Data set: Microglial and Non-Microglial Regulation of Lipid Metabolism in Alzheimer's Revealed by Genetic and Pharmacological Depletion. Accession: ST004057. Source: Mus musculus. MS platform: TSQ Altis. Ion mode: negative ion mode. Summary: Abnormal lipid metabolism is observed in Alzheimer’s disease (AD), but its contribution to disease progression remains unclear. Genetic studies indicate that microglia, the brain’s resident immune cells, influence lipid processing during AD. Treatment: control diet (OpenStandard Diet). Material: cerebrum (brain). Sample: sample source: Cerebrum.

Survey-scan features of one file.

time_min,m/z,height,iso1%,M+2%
0.33,928.3,4.8e4,-,-
0.33,647.5,4.6e4,-,-
0.33,882.9,3.9e4,-,-
0.33,871.2,3.7e4,-,-
0.33,695.1,8.9e4,-,-
0.33,968.6,8.4e4,-,-
0.33,788.1,8.0e4,-,-
0.33,740.6,7.1e4,-,-
0.33,668.4,6.7e4,-,-
0.33,619.1,6.5e4,-,-
0.33,957.5,6.3e4,-,-
0.33,505.7,5.9e4,-,-
0.33,638.6,5.9e4,-,-
0.33,980.9,5.8e4,-,-
0.33,905.6,5.7e4,-,-
0.33,616.5,5.6e4,-,-
0.33,531.7,4.5e4,-,-
0.33,512.6,4.1e4,-,-
0.33,989.1,2.5e4,-,-
0.34,841.6,1.1e5,-,-
0.34,731.9,9.5e4,-,-
0.34,637.0,8.3e4,-,-
0.34,504.0,7.6e4,-,-
0.34,787.1,7.3e4,-,-
0.34,870.5,6.9e4,-,-
0.34,510.8,6.6e4,-,-
0.34,644.0,6.5e4,-,-
0.34,690.1,6.4e4,-,-
0.34,671.5,5.7e4,-,-
0.34,937.4,5.5e4,-,-
0.34,756.5,5.2e4,-,-
0.34,956.6,5.2e4,-,-
0.34,651.8,4.8e4,-,-
0.34,990.4,4.1e4,-,-
0.34,976.0,2.3e4,-,-
0.35,552.7,8.9e4,-,-
0.35,719.6,8.8e4,-,-
0.35,506.5,8.5e4,-,-
0.35,762.9,7.7e4,-,-
0.35,880.5,7.5e4,-,-
0.35,755.2,7.5e4,77,-
0.35,819.6,7.1e4,-,-
0.35,737.2,6.5e4,-,-
0.35,902.8,6.2e4,47,-
0.35,895.4,6.0e4,-,-
0.35,930.8,5.4e4,94,-
0.35,984.8,4.2e4,-,-
0.35,967.6,3.9e4,-,-
0.35,915.8,3.6e4,-,-
0.36,762.2,1.1e5,-,-
0.36,828.5,5.7e4,-,-
0.36,938.8,5.7e4,-,-
0.36,782.1,5.4e4,-,-
0.36,929.1,4.5e4,-,-
0.36,996.0,4.5e4,-,-
0.36,973.3,4.5e4,-,-
0.36,952.9,3.7e4,-,-
0.36,998.2,2.9e4,-,-
0.37,761.4,1.1e5,-,-
0.37,726.0,1.1e5,-,-
0.37,641.1,6.9e4,-,-
0.37,939.8,6.3e4,-,-
0.37,904.1,6.0e4,-,-
0.37,691.0,5.7e4,-,-
0.37,923.6,5.3e4,-,-
0.37,988.0,5.2e4,-,-
0.37,813.4,5.1e4,-,-
0.37,919.8,4.5e4,-,-
0.38,706.5,9.0e4,-,-
0.38,814.6,8.7e4,-,-
0.38,661.4,8.5e4,-,-
0.38,675.6,8.5e4,-,-
0.38,694.2,7.8e4,-,-
0.38,874.5,7.0e4,-,-
0.38,567.3,6.8e4,-,-
0.38,983.9,6.7e4,-,-
0.38,715.7,6.6e4,-,-
0.38,534.1,6.2e4,-,-
0.38,624.5,5.8e4,-,-
0.38,970.2,4.9e4,-,-
0.38,793.3,1.1e5,-,-
0.38,652.4,8.7e4,-,-
0.38,692.7,8.6e4,-,-
0.38,570.7,8.5e4,-,-
0.38,960.5,8.0e4,-,-
0.38,740.3,7.7e4,-,-
0.38,647.9,6.8e4,-,-
0.38,609.5,6.7e4,-,-
0.38,938.3,6.2e4,-,-
0.38,704.1,5.6e4,-,-
0.38,783.0,5.2e4,-,-
0.38,743.1,5.1e4,-,-
0.38,869.8,4.6e4,-,-
0.38,950.0,4.0e4,-,-
0.38,972.4,3.7e4,-,-
0.39,500.8,1.7e5,-,-
0.39,619.9,8.0e4,-,-
0.39,990.5,6.9e4,-,-
0.39,965.5,6.6e4,-,-
0.39,535.5,6.2e4,-,-
